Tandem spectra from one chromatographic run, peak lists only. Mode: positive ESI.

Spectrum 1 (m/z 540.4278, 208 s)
abundant, > 25 %:
191.1037, 253.1049, 271.1167, 410.2809, 425.3272, 523.3951, 540.4280
less abundant, 5–25 %:
165.0899, 211.0963, 382.2910

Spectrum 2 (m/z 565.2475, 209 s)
abundant, > 25 %:
165.0886, 191.1051, 253.1074, 271.1145, 410.2686, 425.3080, 425.3243, 523.3960, 523.4280, 540.4288

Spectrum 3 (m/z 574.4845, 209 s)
abundant, > 25 %:
149.0222, 191.1065, 205.0876, 271.1147, 279.1581, 425.3190, 523.4076, 540.4216, 557.4557, 574.4771

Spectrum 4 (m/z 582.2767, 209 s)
abundant, > 25 %:
149.0219, 205.0845, 279.1580, 425.3290, 509.1839, 523.3984, 540.4308, 557.4593, 565.2452, 574.4693

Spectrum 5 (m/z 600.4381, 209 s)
abundant, > 25 %:
279.1588, 509.1842, 565.2471
less abundant, 5–25 %:
425.3242, 540.4294, 547.5015, 557.4489, 582.2791, 582.4073, 582.4788

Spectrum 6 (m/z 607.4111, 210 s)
abundant, > 25 %:
565.2451, 600.4606
less abundant, 5–25 %:
425.3276, 453.3614, 509.1941, 540.4260, 557.4653, 574.4737, 582.2750
low abundance, ≤ 5 %:
327.1782

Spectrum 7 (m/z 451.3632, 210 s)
abundant, > 25 %:
301.1424
less abundant, 5–25 %:
59.0630, 324.2377, 436.3532
low abundance, ≤ 5 %:
149.0244

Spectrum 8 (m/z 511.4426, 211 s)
abundant, > 25 %:
301.1398, 324.2374
less abundant, 5–25 %:
419.3681, 436.3330, 436.3764, 451.3462
low abundance, ≤ 5 %:
59.0637, 307.1915, 307.2282

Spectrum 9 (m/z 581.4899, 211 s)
abundant, > 25 %:
301.1414
less abundant, 5–25 %:
59.0626, 303.1540, 324.2382, 419.3929, 436.3554, 451.3272, 451.3693, 511.2878, 511.3615

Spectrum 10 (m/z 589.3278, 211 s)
abundant, > 25 %:
59.0617, 301.1406, 589.3237
less abundant, 5–25 %:
302.1467, 324.2362, 451.2402, 451.3434, 581.4085, 581.4584, 581.5193

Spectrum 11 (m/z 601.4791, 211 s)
abundant, > 25 %:
301.1424, 589.3287, 601.4768
less abundant, 5–25 %:
451.3434, 581.3058, 581.4225, 589.4318
low abundance, ≤ 5 %:
324.2427, 581.4706, 581.5049

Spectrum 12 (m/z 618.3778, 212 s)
abundant, > 25 %:
601.4791
less abundant, 5–25 %:
301.1417, 589.3286, 618.3792

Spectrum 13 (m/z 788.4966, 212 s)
abundant, > 25 %:
589.3315, 601.4764, 618.3798
less abundant, 5–25 %:
184.0729, 301.1395, 618.4289, 618.4863
low abundance, ≤ 5 %:
584.4153

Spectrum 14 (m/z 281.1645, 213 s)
abundant, > 25 %:
149.0224, 150.0259, 151.0275
less abundant, 5–25 %:
207.0908, 281.1658
low abundance, ≤ 5 %:
121.0277, 206.0884

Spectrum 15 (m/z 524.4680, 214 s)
abundant, > 25 %:
413.2669
less abundant, 5–25 %:
184.0715, 395.1391, 437.1929, 437.3453, 471.4221, 524.4648
low abundance, ≤ 5 %:
297.0619, 301.1406, 489.4431

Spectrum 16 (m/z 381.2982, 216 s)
abundant, > 25 %:
298.3109, 381.2980
less abundant, 5–25 %:
102.1270, 293.1949, 310.3126

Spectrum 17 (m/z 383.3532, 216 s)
abundant, > 25 %:
298.3108, 301.1410, 381.2984
less abundant, 5–25 %:
109.1015, 127.1110, 293.1912, 310.3136, 365.3420
low abundance, ≤ 5 %:
67.0564

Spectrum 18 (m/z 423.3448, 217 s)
abundant, > 25 %:
149.0231, 423.3442
less abundant, 5–25 %:
167.0336, 391.2853
low abundance, ≤ 5 %:
279.1595

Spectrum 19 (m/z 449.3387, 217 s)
abundant, > 25 %:
59.0628, 423.3460, 449.3362
less abundant, 5–25 %:
149.0230, 391.2835

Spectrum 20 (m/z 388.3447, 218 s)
abundant, > 25 %:
129.0537, 147.0635, 259.1906, 371.3149
less abundant, 5–25 %:
57.0711, 71.0866, 111.0446, 241.1796, 371.2199, 388.3389

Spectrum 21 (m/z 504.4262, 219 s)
abundant, > 25 %:
371.3167, 428.3651, 504.4290
less abundant, 5–25 %:
147.0656, 241.1797, 259.1879, 388.2495, 388.3435, 446.3778, 469.3487

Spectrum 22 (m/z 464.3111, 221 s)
abundant, > 25 %:
74.0964, 312.3279, 447.2918
less abundant, 5–25 %:
165.0893, 256.2655, 295.2007, 312.1540, 423.3136, 464.3177
low abundance, ≤ 5 %:
423.3348

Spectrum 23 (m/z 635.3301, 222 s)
abundant, > 25 %:
538.4231, 562.4239, 635.3243
less abundant, 5–25 %:
219.1749, 523.2000, 579.2677
low abundance, ≤ 5 %:
163.1101, 312.3243, 467.1416

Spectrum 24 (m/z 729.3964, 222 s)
abundant, > 25 %:
538.4266, 562.4218, 579.2643, 635.3277
less abundant, 5–25 %:
219.1736, 467.1393, 523.2026, 562.4932, 635.4373, 729.3930

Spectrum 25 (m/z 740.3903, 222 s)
abundant, > 25 %:
538.4255, 562.4258, 635.3275, 740.3943
less abundant, 5–25 %:
88.1111, 523.2039, 579.2695, 729.3901, 729.4255, 729.5671

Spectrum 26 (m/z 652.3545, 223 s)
abundant, > 25 %:
383.3293, 401.3419, 492.4034, 579.2642, 635.3163, 635.3396
less abundant, 5–25 %:
436.3432, 436.3823, 475.2898, 475.3152

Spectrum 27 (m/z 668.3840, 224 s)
abundant, > 25 %:
401.3400, 635.3353, 651.3473
less abundant, 5–25 %:
363.1671, 383.3242, 436.3368, 475.3033, 579.2627, 651.3804, 652.3552

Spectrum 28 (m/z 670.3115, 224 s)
abundant, > 25 %:
401.3441, 635.3291, 651.3638, 653.2854, 670.3118
less abundant, 5–25 %:
492.4041, 541.1550, 579.2666, 597.2228, 652.3617

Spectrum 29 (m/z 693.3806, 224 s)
abundant, > 25 %:
301.1416, 413.2671, 691.4224
less abundant, 5–25 %:
653.2822, 693.3824
low abundance, ≤ 5 %:
414.2691, 415.2743, 651.3546

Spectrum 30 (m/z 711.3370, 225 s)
abundant, > 25 %:
301.1426, 413.2660, 691.4143, 693.3854
less abundant, 5–25 %:
302.1432, 414.2695, 415.2773, 653.2872, 693.4662, 711.3398

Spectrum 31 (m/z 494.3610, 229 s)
abundant, > 25 %:
322.3466, 494.3606
less abundant, 5–25 %:
340.3604, 476.2315, 476.3551
low abundance, ≤ 5 %:
102.1263, 283.2672, 295.2302, 420.3267, 477.3117

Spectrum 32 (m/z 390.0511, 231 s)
abundant, > 25 %:
261.1180
less abundant, 5–25 %:
149.0229, 150.0314, 159.0176, 176.9953, 261.1593, 349.0681, 355.2923, 373.1852, 373.3195

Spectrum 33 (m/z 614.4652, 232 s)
abundant, > 25 %:
279.2317, 559.4741, 576.4977, 614.4660
less abundant, 5–25 %:
177.0895, 523.4465, 541.4639, 576.4166
low abundance, ≤ 5 %:
281.2479, 299.2577

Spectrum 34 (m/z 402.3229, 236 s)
abundant, > 25 %:
385.2872, 385.3287, 402.3261
less abundant, 5–25 %:
59.0645, 179.1045, 283.2670, 301.1431, 340.3510, 367.3175, 385.2145

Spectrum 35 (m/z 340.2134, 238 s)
abundant, > 25 %:
338.3417, 340.2115
less abundant, 5–25 %:
128.0519, 303.3092, 321.3134, 338.2192

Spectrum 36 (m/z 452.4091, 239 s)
abundant, > 25 %:
297.2784, 338.3420, 340.2112, 430.3898
less abundant, 5–25 %:
174.1465, 321.3134, 417.3714, 430.2433, 435.3782, 452.4030

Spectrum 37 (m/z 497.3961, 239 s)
abundant, > 25 %:
59.0620, 333.3175, 338.3392, 351.3267, 430.3907, 439.3404, 456.3678, 461.3269
less abundant, 5–25 %:
417.3717, 461.3528

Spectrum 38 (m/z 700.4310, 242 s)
abundant, > 25 %:
279.2325, 559.4708, 576.4993, 700.4345
less abundant, 5–25 %:
541.4647
low abundance, ≤ 5 %:
447.3511, 523.4532

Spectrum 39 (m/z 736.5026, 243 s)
abundant, > 25 %:
559.4746, 576.4955, 700.4354, 700.5345, 736.5060
less abundant, 5–25 %:
279.2313, 482.2612, 665.5109
low abundance, ≤ 5 %:
413.2666

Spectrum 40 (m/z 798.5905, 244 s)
abundant, > 25 %:
391.2844
less abundant, 5–25 %:
149.0225, 167.0329, 279.1587, 780.5541
low abundance, ≤ 5 %:
184.0726

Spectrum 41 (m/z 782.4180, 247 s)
abundant, > 25 %:
571.3962, 782.4173
less abundant, 5–25 %:
350.3423
low abundance, ≤ 5 %:
184.0726, 413.2683

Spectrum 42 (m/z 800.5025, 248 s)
abundant, > 25 %:
571.3980, 782.4126, 782.5697, 800.5046
less abundant, 5–25 %:
184.0728, 391.2872, 392.2889
low abundance, ≤ 5 %:
393.2889

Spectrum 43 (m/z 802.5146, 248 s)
abundant, > 25 %:
782.4194, 782.5672, 802.5135
less abundant, 5–25 %:
59.0623, 184.0733, 391.2822, 392.2910, 571.4003, 800.4993, 800.5671

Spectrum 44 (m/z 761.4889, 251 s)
abundant, > 25 %:
219.1737, 761.4853
less abundant, 5–25 %:
537.3748, 537.4213, 744.4581
low abundance, ≤ 5 %:
179.1055

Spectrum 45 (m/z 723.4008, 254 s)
abundant, > 25 %:
723.4022
less abundant, 5–25 %:
59.0626
low abundance, ≤ 5 %:
219.1668, 411.1954, 413.2796, 621.3876, 680.3334, 680.7163, 705.5056, 721.0998

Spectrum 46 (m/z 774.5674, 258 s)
abundant, > 25 %:
756.5558, 774.5669
less abundant, 5–25 %:
184.0727, 647.5132

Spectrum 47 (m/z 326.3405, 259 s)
abundant, > 25 %:
309.2283, 326.3437
less abundant, 5–25 %:
59.0501, 117.0886, 175.1326
low abundance, ≤ 5 %:
130.1215, 193.1370, 233.1755

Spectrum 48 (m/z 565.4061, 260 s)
abundant, > 25 %:
163.0739, 338.3404, 360.3242, 565.4076
less abundant, 5–25 %:
309.2272, 321.3172, 326.3432, 338.2185, 360.2077, 427.3006

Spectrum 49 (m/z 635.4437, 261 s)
abundant, > 25 %:
565.4045, 577.3909, 594.4280, 635.4459
less abundant, 5–25 %:
59.0623, 338.3407, 360.3274, 541.4636, 559.4835, 594.5023

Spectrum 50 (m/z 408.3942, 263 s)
abundant, > 25 %:
149.0227, 350.3408, 391.2849
less abundant, 5–25 %:
167.0333, 279.1588, 312.3274
low abundance, ≤ 5 %:
195.1211

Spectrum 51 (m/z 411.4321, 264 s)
abundant, > 25 %:
324.3281
less abundant, 5–25 %:
88.1142, 366.2643, 382.2495, 382.2707, 382.2943, 382.3655

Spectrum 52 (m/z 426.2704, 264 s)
abundant, > 25 %:
324.3260
less abundant, 5–25 %:
217.1437, 279.0942, 366.2668, 382.2424, 382.2787, 409.2802, 411.4024
low abundance, ≤ 5 %:
366.2355, 411.3243

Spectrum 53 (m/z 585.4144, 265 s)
abundant, > 25 %:
324.3257, 366.2612, 461.2638, 461.3527, 585.4103
less abundant, 5–25 %:
409.2767, 419.3584, 426.3080, 443.3531, 537.4529

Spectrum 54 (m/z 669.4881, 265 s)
abundant, > 25 %:
184.0725, 324.3275, 585.4178, 650.4793, 669.4851
less abundant, 5–25 %:
59.0631, 382.2940, 461.3759, 537.4362, 585.4719

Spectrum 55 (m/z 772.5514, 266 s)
abundant, > 25 %:
184.0729, 673.5320
less abundant, 5–25 %:
772.5496

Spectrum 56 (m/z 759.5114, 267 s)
abundant, > 25 %:
219.1738, 759.5106
less abundant, 5–25 %:
177.1270, 184.0728, 369.2852, 742.4628, 742.4924
low abundance, ≤ 5 %:
741.5289

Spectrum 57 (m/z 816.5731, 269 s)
abundant, > 25 %:
780.5554, 798.5611, 816.5768
less abundant, 5–25 %:
184.0720, 391.2852

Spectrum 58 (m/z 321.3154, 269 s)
abundant, > 25 %:
149.0213, 219.1652, 238.1616, 260.9822, 263.1831, 279.1369
less abundant, 5–25 %:
69.0695, 236.9935

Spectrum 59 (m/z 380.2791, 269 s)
abundant, > 25 %:
102.1275, 338.3412, 360.3231
less abundant, 5–25 %:
163.0742, 303.3056, 321.3138

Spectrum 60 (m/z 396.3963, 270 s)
abundant, > 25 %:
59.0626, 338.3412, 360.3250
less abundant, 5–25 %:
101.0600, 163.0756, 251.0472, 303.3040, 321.3185, 380.2724, 396.4007

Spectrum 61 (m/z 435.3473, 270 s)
abundant, > 25 %:
338.3436, 360.3234, 435.3464
less abundant, 5–25 %:
153.0534, 295.1928, 321.3138, 380.2662, 396.2569, 396.3938, 418.1654

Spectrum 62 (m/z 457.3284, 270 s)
abundant, > 25 %:
338.3428, 360.3249, 435.3465, 457.3323
less abundant, 5–25 %:
153.0499, 309.2085, 396.2509, 396.3957, 417.3400, 418.1674

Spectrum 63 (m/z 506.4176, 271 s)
abundant, > 25 %:
338.3412, 360.3258, 435.3453, 457.3313
less abundant, 5–25 %:
88.1120, 396.2490, 397.2923, 418.1614, 435.3971, 489.3100

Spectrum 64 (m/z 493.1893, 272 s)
abundant, > 25 %:
417.1606, 473.2226, 493.1903
less abundant, 5–25 %:
147.0201, 147.1169, 165.0296, 223.0516, 305.0363, 361.0948
low abundance, ≤ 5 %:
229.0017

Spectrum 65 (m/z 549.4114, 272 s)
abundant, > 25 %:
417.1608, 473.2232, 493.1902
less abundant, 5–25 %:
223.0530, 241.0627, 305.0340, 361.0960

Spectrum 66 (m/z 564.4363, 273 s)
abundant, > 25 %:
417.1596, 473.2242, 493.1945, 564.4383
less abundant, 5–25 %:
223.0547, 241.0595, 305.0348, 361.0978, 549.4128

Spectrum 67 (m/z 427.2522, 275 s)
abundant, > 25 %:
229.0033, 337.2203, 365.2138, 382.2441, 382.2840, 411.3862, 427.2521
less abundant, 5–25 %:
354.2100, 354.2509, 411.2796

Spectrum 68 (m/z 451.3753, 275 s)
abundant, > 25 %:
59.0624, 427.2497, 451.3750
less abundant, 5–25 %:
214.9837, 229.0015, 337.2246, 382.2599, 382.2950, 411.2718, 411.3790

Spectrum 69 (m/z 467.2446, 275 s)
abundant, > 25 %:
451.3786, 467.2452
less abundant, 5–25 %:
232.9949, 337.2233, 382.2466, 382.3009, 411.3879, 427.2409, 427.2585, 427.3521

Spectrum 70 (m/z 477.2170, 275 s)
abundant, > 25 %:
335.1781, 361.0969, 417.1602
less abundant, 5–25 %:
215.1418, 223.0512, 271.2060, 279.1148, 305.0348, 451.3769, 467.2448

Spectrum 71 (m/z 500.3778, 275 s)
abundant, > 25 %:
279.1137, 335.1771, 361.0961, 417.1602
less abundant, 5–25 %:
215.1419, 223.0515, 271.2050, 305.0348, 467.2471, 500.3825

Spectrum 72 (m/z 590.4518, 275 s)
abundant, > 25 %:
279.1145, 335.1772, 361.0971, 417.1623, 590.4539
less abundant, 5–25 %:
223.0509, 271.2073, 305.0304, 483.3568, 500.3857

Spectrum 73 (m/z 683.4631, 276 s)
abundant, > 25 %:
643.2953
less abundant, 5–25 %:
592.4713, 605.3188, 623.3148, 663.3740, 663.5445
low abundance, ≤ 5 %:
184.0723

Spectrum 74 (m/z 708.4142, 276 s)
abundant, > 25 %:
708.4177
less abundant, 5–25 %:
88.1129, 643.2975
low abundance, ≤ 5 %:
592.4695, 605.3213, 624.4458, 663.5386, 683.4521, 683.4938, 706.1614

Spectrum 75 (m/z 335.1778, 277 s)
abundant, > 25 %:
149.0206, 315.1431, 315.1806
less abundant, 5–25 %:
57.0700, 59.0625, 145.0973, 150.0231, 157.0950, 279.1119, 300.2078

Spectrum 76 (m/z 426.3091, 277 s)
abundant, > 25 %:
383.3294
less abundant, 5–25 %:
101.0600, 301.1436, 335.1273, 335.1827, 409.2794, 426.3091
low abundance, ≤ 5 %:
295.1403, 315.1726, 383.2455

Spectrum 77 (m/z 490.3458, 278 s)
abundant, > 25 %:
417.1594
less abundant, 5–25 %:
361.1916, 383.3280, 417.2562, 419.1648, 473.3172, 475.2227
low abundance, ≤ 5 %:
418.1687

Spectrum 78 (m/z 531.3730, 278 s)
abundant, > 25 %:
417.1551
less abundant, 5–25 %:
361.1917, 383.3283, 417.2546, 418.1615, 419.1718, 473.3170, 531.3671
low abundance, ≤ 5 %:
475.2153

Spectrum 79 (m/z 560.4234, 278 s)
abundant, > 25 %:
417.1606, 473.3135
less abundant, 5–25 %:
305.1314, 361.1938, 383.3294, 417.2604, 419.1639, 475.2308, 490.3477, 531.2628

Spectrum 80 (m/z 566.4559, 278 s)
abundant, > 25 %:
417.1591, 566.4517
less abundant, 5–25 %:
361.1905, 417.2604, 419.1682, 454.1227, 473.3141, 475.2390, 510.1881, 560.4673

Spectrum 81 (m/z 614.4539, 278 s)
abundant, > 25 %:
417.1591, 510.1869, 566.2540, 566.4551
less abundant, 5–25 %:
184.0741, 224.0532, 361.1960, 419.1662, 454.1291, 473.3158

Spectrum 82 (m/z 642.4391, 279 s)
abundant, > 25 %:
223.0514, 279.1139, 433.1539, 453.1232, 509.1864, 621.3132, 625.3212
less abundant, 5–25 %:
271.2062, 397.0606, 565.2477

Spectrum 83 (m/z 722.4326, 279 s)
abundant, > 25 %:
621.3116, 661.5314, 722.4297
less abundant, 5–25 %:
102.1277, 184.0734
low abundance, ≤ 5 %:
509.1849, 565.2500, 625.3265

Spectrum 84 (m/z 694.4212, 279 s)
abundant, > 25 %:
579.5343, 621.3122, 666.3705
less abundant, 5–25 %:
74.0974, 509.1863, 565.2483

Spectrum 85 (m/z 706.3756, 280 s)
abundant, > 25 %:
579.5339, 666.3646, 694.4016
less abundant, 5–25 %:
621.3098, 694.5541, 706.3776

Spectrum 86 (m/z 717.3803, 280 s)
abundant, > 25 %:
666.3644, 694.3949
less abundant, 5–25 %:
184.0719, 579.5402, 621.3056
low abundance, ≤ 5 %:
97.0767, 694.5490, 706.3908

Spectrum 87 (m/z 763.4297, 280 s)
abundant, > 25 %:
143.1175, 143.1533, 666.3701, 694.4014
less abundant, 5–25 %:
184.0714, 579.5420, 621.3141, 717.5575, 721.3041, 736.4516

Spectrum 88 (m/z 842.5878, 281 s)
abundant, > 25 %:
184.0722, 780.5561, 798.5659, 842.5871

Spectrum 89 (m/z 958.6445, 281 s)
abundant, > 25 %:
621.3108, 780.5562, 798.5667, 830.5714, 842.5892, 848.5776, 958.6439
less abundant, 5–25 %:
184.0725, 509.1867, 565.2505

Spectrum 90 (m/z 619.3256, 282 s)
abundant, > 25 %:
453.1197, 509.1876, 565.2499
less abundant, 5–25 %:
223.0522, 271.2038, 279.1152, 335.1756, 397.0601

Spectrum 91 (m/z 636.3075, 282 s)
abundant, > 25 %:
453.1243, 509.1830, 565.2495
less abundant, 5–25 %:
223.0523, 279.1158, 335.1800
low abundance, ≤ 5 %:
397.0622

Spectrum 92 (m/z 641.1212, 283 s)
abundant, > 25 %:
509.1867, 624.3219
less abundant, 5–25 %:
279.1151, 453.1237, 511.1938, 512.1967, 565.2485, 568.2602, 621.3137, 623.3201

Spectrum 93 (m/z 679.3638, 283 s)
abundant, > 25 %:
679.3667
less abundant, 5–25 %:
59.0630, 624.3250
low abundance, ≤ 5 %:
509.1852, 511.1950, 512.1978, 568.2620, 621.3098, 641.3519, 677.1999

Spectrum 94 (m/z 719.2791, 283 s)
abundant, > 25 %:
184.0733, 679.3676, 699.5461, 719.2823

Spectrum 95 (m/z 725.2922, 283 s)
abundant, > 25 %:
184.0732, 643.2946, 679.3636, 699.5471, 719.2793, 719.5717, 725.2938
less abundant, 5–25 %:
624.3229, 684.2373
low abundance, ≤ 5 %:
719.3998

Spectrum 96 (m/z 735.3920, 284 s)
abundant, > 25 %:
643.2928, 719.5721, 725.2978
less abundant, 5–25 %:
622.3151, 624.3198, 679.3661, 684.2469, 699.5509, 719.2849, 725.4333

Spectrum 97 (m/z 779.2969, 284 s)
abundant, > 25 %:
719.2822
less abundant, 5–25 %:
643.2936, 719.5737, 725.2997, 737.2906
low abundance, ≤ 5 %:
679.3705, 725.4215

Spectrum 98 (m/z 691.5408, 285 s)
abundant, > 25 %:
184.0730, 643.2955, 691.5413
low abundance, ≤ 5 %:
413.2667

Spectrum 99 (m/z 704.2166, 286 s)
abundant, > 25 %:
691.5409, 704.2169
less abundant, 5–25 %:
184.0725, 357.0687, 371.1023, 373.1017, 447.1184, 643.2946, 644.3011, 691.3699

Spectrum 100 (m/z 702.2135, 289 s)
abundant, > 25 %:
184.0728, 509.1878, 621.3106, 702.2159
less abundant, 5–25 %:
223.0560, 355.0703, 371.1022, 445.1208, 453.1226, 565.2498

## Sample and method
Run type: pooled QC
Method: QTOF positive mode
Dataset: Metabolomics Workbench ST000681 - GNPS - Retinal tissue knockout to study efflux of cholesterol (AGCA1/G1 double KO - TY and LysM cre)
